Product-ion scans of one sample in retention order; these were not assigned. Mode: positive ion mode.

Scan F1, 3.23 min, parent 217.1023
{90.982, 7} {97.993, 22} {99.996, 6} {107.001, 43} {107.995, 6} {108.994, 9} {116.006, 41} {117.003, 12} {125.011, 11} {132.953, 5} {136.908, 6} {137.001, 71} {138.000, 26} {138.998, 6} {139.047, 6} {140.007, 9} {140.992, 13} {146.007, 100} {147.004, 30} {147.991, 7} {148.997, 6} {158.941, 9} {159.015, 7} {176.006, 34} {177.006, 16} {217.102, 15}

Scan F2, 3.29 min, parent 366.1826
{120.048, 43} {134.973, 67} {146.049, 60} {150.046, 37} {153.025, 37} {176.111, 55} {177.101, 40} {211.055, 88} {212.949, 52} {212.978, 59} {229.075, 53} {242.135, 37} {249.101, 43} {258.138, 44} {260.107, 42} {275.165, 39} {280.103, 65} {289.076, 42} {291.067, 54} {297.077, 54} {321.155, 100} {321.192, 72} {322.199, 60} {338.158, 72} {338.190, 43} {347.183, 70} {348.162, 47} {364.201, 47}

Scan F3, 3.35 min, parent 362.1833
{105.076, 45} {110.978, 66} {128.985, 51} {145.104, 43} {175.117, 45} {206.998, 100} {230.088, 55} {233.076, 74} {239.083, 43} {279.115, 64} {284.143, 50} {284.173, 46} {285.014, 52} {286.013, 69} {287.125, 52} {289.179, 59} {291.114, 45} {307.094, 64} {321.165, 66} {321.195, 53} {327.137, 74} {347.193, 42} {353.165, 59} {353.694, 84}

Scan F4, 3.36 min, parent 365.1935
{134.976, 3} {146.069, 4} {159.035, 6} {165.054, 3} {167.080, 5} {207.143, 5} {211.062, 6} {229.059, 5} {235.169, 4} {259.143, 4} {279.087, 6} {284.985, 5} {285.151, 3} {289.058, 5} {296.115, 3} {298.095, 4} {298.140, 3} {303.124, 5} {303.185, 4} {319.183, 3} {321.193, 6} {322.215, 5} {325.142, 3} {327.161, 3} {347.174, 4} {363.035, 4} {363.175, 8} {365.190, 100}

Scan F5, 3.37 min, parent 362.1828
{107.080, 43} {110.968, 33} {155.067, 63} {161.095, 55} {185.083, 41} {188.993, 35} {212.980, 32} {230.077, 70} {245.121, 41} {252.059, 49} {256.122, 50} {267.065, 40} {271.161, 43} {283.159, 53} {286.142, 69} {293.125, 37} {297.143, 35} {303.179, 69} {319.176, 58} {321.204, 50} {323.152, 33} {327.115, 57} {327.148, 100} {345.144, 37} {347.163, 39} {352.150, 67}

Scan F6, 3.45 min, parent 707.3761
{276.136, 5} {303.201, 7} {307.187, 9} {319.161, 9} {321.205, 9} {329.169, 6} {348.146, 7} {349.168, 6} {351.182, 5} {362.163, 10} {363.170, 14} {365.188, 100} {366.186, 24} {367.113, 6} {367.177, 12} {369.158, 6} {377.263, 9} {379.144, 5} {392.138, 5} {413.210, 10} {427.256, 9} {481.265, 11} {705.372, 4} {707.382, 5}

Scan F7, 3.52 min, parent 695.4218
{269.103, 8} {303.193, 13} {305.182, 6} {307.199, 5} {309.141, 5} {321.178, 5} {335.200, 8} {345.169, 6} {347.181, 6} {351.206, 7} {353.209, 11} {353.236, 17} {354.183, 5} {355.209, 6} {360.149, 8} {362.177, 11} {362.678, 7} {363.184, 19} {365.193, 100} {366.198, 30} {367.202, 9} {369.204, 5} {371.240, 6} {381.173, 8} {388.084, 7} {413.173, 6} {413.217, 13} {414.199, 6}

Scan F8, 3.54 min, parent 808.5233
{209.125, 10} {210.119, 11} {214.157, 7} {225.165, 9} {250.157, 10} {294.224, 9} {319.224, 22} {325.184, 10} {337.248, 34} {338.267, 12} {355.287, 8} {365.176, 18} {412.284, 97} {413.196, 7} {413.275, 24} {414.288, 10} {430.289, 37} {431.284, 9} {448.304, 37} {449.295, 8} {450.316, 9} {465.146, 9} {466.319, 100} {467.315, 42} {468.182, 12} {468.264, 8} {468.306, 12} {469.282, 7}

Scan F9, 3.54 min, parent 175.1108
{90.989, 5} {97.994, 79} {98.992, 8} {107.000, 88} {107.996, 11} {109.009, 4} {116.005, 100} {117.006, 10} {118.003, 4} {125.014, 15} {137.000, 55} {137.998, 9} {139.001, 4} {145.065, 6} {146.008, 80} {147.004, 9}

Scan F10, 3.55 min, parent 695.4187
{271.142, 5} {289.174, 4} {291.115, 4} {303.184, 5} {309.125, 5} {321.174, 6} {321.202, 11} {322.197, 5} {325.198, 11} {327.138, 5} {347.181, 4} {351.199, 5} {353.230, 13} {361.169, 8} {362.179, 8} {362.664, 4} {363.156, 7} {363.182, 7} {365.193, 100} {366.194, 25} {367.179, 6} {367.199, 7} {369.185, 7} {381.138, 5} {381.176, 7} {387.210, 4} {413.223, 6} {695.421, 5}

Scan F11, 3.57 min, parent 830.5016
{77.062, 5} {259.125, 3} {272.131, 3} {301.126, 3} {321.188, 6} {325.207, 8} {347.153, 3} {353.233, 3} {365.193, 41} {366.185, 27} {367.160, 6} {412.281, 3} {413.239, 3} {413.273, 5} {466.300, 5} {470.317, 6} {488.120, 4} {488.293, 100} {489.300, 25} {490.292, 5} {503.772, 6} {504.244, 5} {505.274, 5} {723.372, 6}

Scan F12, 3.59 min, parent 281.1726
{95.084, 6} {105.074, 7} {109.058, 11} {119.081, 6} {123.043, 7} {133.063, 5} {137.061, 18} {143.079, 6} {153.057, 5} {154.057, 9} {155.063, 6} {161.062, 12} {167.072, 6} {175.035, 10} {175.072, 9} {179.077, 5} {181.084, 6} {193.084, 10} {194.095, 11} {195.086, 6} {206.193, 7} {249.136, 5} {261.091, 8} {261.118, 15} {263.164, 10} {279.140, 11} {279.155, 9} {281.174, 100}

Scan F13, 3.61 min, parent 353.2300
{119.087, 3} {137.058, 5} {143.061, 3} {149.087, 5} {179.087, 4} {213.083, 3} {255.128, 3} {267.094, 3} {312.143, 3} {317.167, 3} {351.202, 13} {353.227, 100}

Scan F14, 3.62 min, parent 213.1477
{90.988, 6} {97.998, 25} {107.001, 33} {116.005, 66} {125.008, 6} {137.000, 91} {138.001, 6} {146.007, 100} {147.009, 6} {159.108, 7} {176.005, 19}

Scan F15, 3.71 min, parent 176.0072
{54.891, 3} {71.905, 3} {97.995, 41} {98.992, 7} {99.989, 4} {106.999, 68} {107.997, 6} {110.007, 5} {115.972, 4} {116.005, 100} {117.002, 10} {117.996, 2} {120.935, 3} {125.011, 12} {129.991, 2} {137.000, 82} {138.000, 15} {138.998, 4} {144.989, 4} {145.973, 3} {146.007, 77} {147.005, 12} {147.994, 2}

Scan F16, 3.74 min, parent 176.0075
{89.980, 4} {90.979, 2} {97.995, 37} {98.996, 3} {99.990, 4} {100.998, 3} {107.000, 69} {107.994, 7} {116.005, 100} {117.004, 10} {125.011, 12} {126.008, 2} {127.009, 3} {129.990, 3} {134.973, 3} {137.001, 36} {137.993, 10} {146.006, 39} {147.005, 9}

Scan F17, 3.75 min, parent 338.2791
{101.948, 4} {116.075, 3} {123.095, 3} {124.070, 5} {125.106, 4} {142.090, 4} {153.125, 11} {154.138, 6} {157.109, 3} {166.130, 7} {167.139, 4} {179.963, 10} {180.941, 5} {182.944, 3} {197.974, 8} {199.965, 4} {208.141, 3} {226.156, 45} {227.160, 11} {228.184, 3} {249.076, 4} {254.210, 4} {257.974, 9} {267.097, 6} {302.228, 3} {310.261, 3} {336.226, 3} {338.278, 100}

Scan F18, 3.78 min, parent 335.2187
{100.074, 8} {101.950, 40} {116.063, 9} {134.952, 12} {134.956, 13} {142.081, 24} {153.124, 6} {154.134, 10} {160.078, 8} {166.135, 32} {178.946, 13} {179.964, 49} {180.958, 8} {182.149, 8} {197.974, 24} {200.060, 7} {215.975, 10} {220.933, 7} {226.157, 100} {228.208, 6} {255.912, 9} {257.964, 16} {310.237, 6} {317.208, 9} {332.669, 6} {333.138, 8} {333.202, 8} {335.220, 33}

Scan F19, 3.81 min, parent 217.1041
{97.993, 21} {98.994, 6} {99.942, 7} {99.985, 7} {107.001, 40} {107.995, 7} {108.992, 13} {109.987, 9} {116.002, 43} {117.007, 12} {118.001, 12} {125.006, 6} {137.000, 66} {138.001, 20} {139.000, 14} {146.007, 100} {147.008, 36} {147.999, 7} {158.955, 9} {159.003, 6} {176.001, 33} {177.002, 7} {178.005, 9}

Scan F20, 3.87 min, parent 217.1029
{97.997, 10} {98.989, 6} {99.988, 6} {106.998, 24} {108.002, 11} {108.995, 18} {116.003, 63} {117.000, 6} {117.993, 5} {125.007, 9} {137.001, 48} {137.997, 13} {138.996, 8} {140.007, 18} {140.992, 10} {146.006, 100} {146.998, 19} {147.998, 7} {158.958, 5} {161.134, 5} {176.008, 34} {177.001, 6} {177.995, 6} {217.101, 30}

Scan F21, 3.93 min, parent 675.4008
{305.174, 4} {315.178, 3} {335.228, 2} {346.195, 3} {351.178, 4} {353.205, 4} {361.203, 2} {367.135, 3} {367.165, 3} {528.317, 2} {585.359, 3} {613.350, 2} {629.396, 3} {631.380, 9} {632.338, 6} {632.378, 5} {633.353, 2} {657.379, 2} {658.406, 4} {675.404, 100}

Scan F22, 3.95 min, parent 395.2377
{211.123, 6} {221.097, 4} {271.119, 4} {319.157, 4} {320.134, 4} {325.155, 4} {335.215, 25} {336.222, 7} {355.673, 4} {357.165, 4} {393.208, 9} {395.241, 100}

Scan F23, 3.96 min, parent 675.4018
{259.056, 3} {305.171, 3} {369.201, 3} {395.229, 4} {535.190, 6} {562.352, 3} {585.360, 6} {613.344, 4} {629.416, 4} {631.336, 5} {631.395, 9} {657.388, 6} {658.388, 4} {675.403, 100}

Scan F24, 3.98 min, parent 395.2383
{156.094, 4} {214.981, 6} {275.100, 5} {299.263, 6} {319.133, 11} {319.197, 5} {333.182, 9} {335.217, 22} {358.100, 5} {358.137, 10} {393.226, 7} {395.240, 100}

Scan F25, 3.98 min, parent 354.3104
{107.087, 5} {115.084, 7} {125.084, 5} {131.087, 5} {137.090, 5} {153.092, 5} {155.109, 6} {159.110, 5} {171.107, 15} {175.122, 6} {177.129, 15} {178.128, 5} {179.146, 7} {185.123, 6} {237.138, 5} {239.152, 8} {240.237, 47} {241.226, 8} {249.212, 7} {259.200, 7} {277.209, 23} {278.217, 14} {283.121, 5} {289.179, 8} {295.222, 28} {337.212, 5} {352.214, 9} {354.310, 100}

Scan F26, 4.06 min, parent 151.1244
{99.010, 13} {107.072, 11} {108.017, 14} {119.001, 23} {120.079, 25} {131.016, 14} {133.099, 14} {134.098, 25} {135.102, 100} {136.110, 27} {137.113, 13} {138.017, 16}

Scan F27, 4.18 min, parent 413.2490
{197.980, 6} {227.102, 8} {227.126, 10} {228.133, 10} {333.189, 6} {334.167, 5} {411.168, 6} {411.203, 5} {411.266, 8} {413.249, 100}

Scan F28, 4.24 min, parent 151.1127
{108.007, 18} {120.077, 7} {129.011, 9} {130.017, 15} {134.098, 28} {135.103, 100} {136.095, 16} {138.017, 9} {139.017, 19}

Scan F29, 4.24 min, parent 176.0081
{97.993, 52} {98.989, 5} {99.990, 4} {106.999, 71} {107.959, 6} {107.993, 14} {108.992, 12} {116.005, 100} {117.006, 20} {125.011, 13} {134.978, 4} {137.000, 41} {137.082, 5} {138.000, 14} {139.049, 4} {146.007, 93} {147.005, 26} {148.007, 6} {149.017, 4}

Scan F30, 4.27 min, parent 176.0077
{89.980, 3} {97.994, 24} {98.988, 5} {99.985, 3} {101.007, 8} {107.000, 46} {107.995, 11} {108.996, 3} {116.006, 100} {117.009, 20} {125.010, 10} {137.001, 58} {137.996, 11} {146.006, 85} {147.006, 17} {148.010, 6} {149.027, 7}

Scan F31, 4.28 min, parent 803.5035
{227.120, 6} {228.095, 5} {297.141, 5} {354.128, 9} {369.218, 8} {409.259, 7} {410.239, 4} {411.238, 6} {411.268, 9} {413.244, 100} {414.218, 14} {414.252, 29} {605.399, 4} {801.365, 6}

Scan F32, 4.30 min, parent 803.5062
{109.103, 4} {227.126, 16} {228.129, 4} {287.124, 5} {289.136, 2} {299.143, 2} {303.123, 3} {357.168, 5} {373.254, 6} {374.241, 2} {395.205, 2} {409.249, 3} {410.241, 3} {411.237, 3} {413.250, 100} {414.254, 33} {415.230, 8} {416.257, 3} {605.330, 3} {605.890, 6}

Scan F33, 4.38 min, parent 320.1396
{162.875, 4} {162.973, 100} {163.979, 11} {164.975, 11} {180.985, 49} {181.998, 4} {198.994, 4} {240.223, 5} {240.986, 83} {241.984, 8} {242.979, 15} {243.952, 4} {259.004, 7} {269.112, 4} {290.117, 6} {292.148, 6}

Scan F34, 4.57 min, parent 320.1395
{134.974, 4} {162.972, 100} {163.974, 15} {164.976, 11} {166.954, 5} {180.983, 47} {182.988, 8} {199.000, 10} {207.058, 5} {239.162, 5} {240.987, 60} {241.992, 12} {242.997, 9} {257.985, 7} {259.000, 16} {284.155, 11}

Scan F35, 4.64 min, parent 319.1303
{134.983, 4} {146.996, 4} {162.974, 100} {163.973, 7} {164.972, 6} {165.971, 8} {180.985, 39} {182.984, 5} {197.057, 4} {198.992, 7} {200.018, 4} {204.021, 4} {239.163, 26} {240.989, 82} {241.987, 10} {242.976, 9} {259.000, 15} {260.985, 3} {278.115, 5}

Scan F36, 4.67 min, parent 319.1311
{162.973, 100} {163.974, 7} {164.972, 18} {180.981, 33} {182.971, 4} {198.994, 6} {239.150, 7} {240.903, 4} {240.984, 71} {241.991, 11} {242.986, 13} {259.001, 4} {280.135, 5} {289.159, 4}

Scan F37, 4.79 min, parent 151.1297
{120.081, 18} {122.090, 21} {131.998, 9} {134.098, 87} {135.103, 100} {136.107, 41} {138.024, 11} {151.130, 35}

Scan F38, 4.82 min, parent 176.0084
{97.995, 26} {99.993, 7} {100.999, 8} {106.997, 33} {107.998, 6} {108.996, 7} {116.004, 96} {117.013, 7} {118.001, 6} {125.006, 11} {136.999, 44} {137.996, 10} {138.994, 6} {146.006, 100} {147.005, 10} {147.895, 7} {148.006, 5}

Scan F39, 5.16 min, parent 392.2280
{155.104, 58} {160.129, 57} {191.085, 41} {229.055, 45} {278.225, 86} {297.092, 37} {392.225, 100}

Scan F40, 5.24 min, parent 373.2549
{95.048, 3} {99.051, 7} {105.072, 7} {107.086, 3} {109.101, 25} {123.117, 36} {124.120, 4} {127.111, 19} {128.112, 10} {133.098, 10} {134.103, 3} {151.111, 17} {152.112, 8} {169.120, 100} {170.126, 6} {171.127, 6} {186.911, 4} {187.132, 10} {188.136, 5} {205.137, 9} {214.934, 3} {307.116, 4} {335.223, 3} {371.146, 4}

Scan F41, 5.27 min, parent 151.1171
{90.013, 4} {110.017, 4} {119.001, 5} {119.075, 4} {120.078, 11} {121.092, 8} {132.002, 4} {134.096, 23} {135.104, 100} {136.107, 19}

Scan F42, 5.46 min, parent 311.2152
{121.060, 8} {152.938, 9} {154.942, 8} {159.113, 6} {170.951, 5} {171.950, 5} {172.943, 7} {175.110, 7} {188.965, 4} {229.189, 5} {230.942, 6} {232.957, 11} {248.962, 7} {265.213, 6} {275.203, 8} {293.210, 100} {294.211, 15} {295.225, 7}

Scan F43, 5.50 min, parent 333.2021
{101.952, 7} {161.063, 4} {161.885, 5} {178.079, 3} {179.960, 6} {197.965, 4} {215.981, 3} {216.096, 3} {256.934, 3} {257.970, 4} {333.203, 100}

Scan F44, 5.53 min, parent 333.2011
{101.953, 12} {132.041, 6} {132.077, 8} {158.055, 6} {160.064, 7} {176.915, 3} {177.082, 4} {178.093, 4} {179.950, 6} {179.969, 6} {181.049, 7} {189.064, 4} {197.972, 10} {215.991, 4} {257.970, 6} {333.198, 100}

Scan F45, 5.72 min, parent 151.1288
{120.078, 18} {132.000, 8} {134.095, 88} {135.050, 8} {135.103, 100} {136.110, 21} {136.991, 9} {138.009, 8} {151.131, 49}

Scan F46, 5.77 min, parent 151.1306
{108.022, 11} {118.060, 12} {120.076, 22} {121.095, 16} {134.096, 51} {135.105, 100} {136.104, 34} {139.007, 19} {151.130, 33}

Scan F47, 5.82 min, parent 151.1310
{108.013, 18} {110.012, 14} {120.086, 15} {122.091, 13} {133.080, 7} {134.096, 70} {135.104, 100} {136.107, 22} {138.018, 10} {139.011, 8} {151.132, 16}

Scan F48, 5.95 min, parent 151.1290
{106.063, 4} {108.019, 5} {120.083, 10} {121.084, 4} {134.097, 36} {135.038, 6} {135.105, 100} {136.108, 18} {137.118, 5} {151.132, 12}

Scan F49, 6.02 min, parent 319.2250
{116.975, 3} {134.979, 3} {147.946, 3} {162.973, 100} {163.964, 3} {163.988, 6} {164.970, 7} {180.912, 3} {180.982, 32} {182.000, 5} {182.980, 4} {193.084, 3} {198.999, 5} {199.998, 3} {200.990, 3} {240.986, 28} {241.968, 3} {242.001, 5} {242.981, 4} {319.228, 4}

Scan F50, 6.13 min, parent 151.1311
{99.013, 9} {106.063, 7} {122.059, 9} {130.015, 9} {134.095, 65} {135.104, 100} {136.108, 36} {138.013, 7} {138.081, 7} {148.111, 14} {151.130, 43}

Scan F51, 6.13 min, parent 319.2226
{134.972, 8} {162.973, 100} {163.966, 5} {164.973, 17} {180.984, 30} {181.993, 6} {198.996, 5} {240.986, 33} {241.999, 8} {242.990, 8} {300.285, 6}

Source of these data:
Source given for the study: Fungi
Acquired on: maXis
Study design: A collection of fungal isolates from varied environments profiled by LC-MS on a maXis instrument for the GNPS platform.
Run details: method: maXis
Project: Fungi Collection
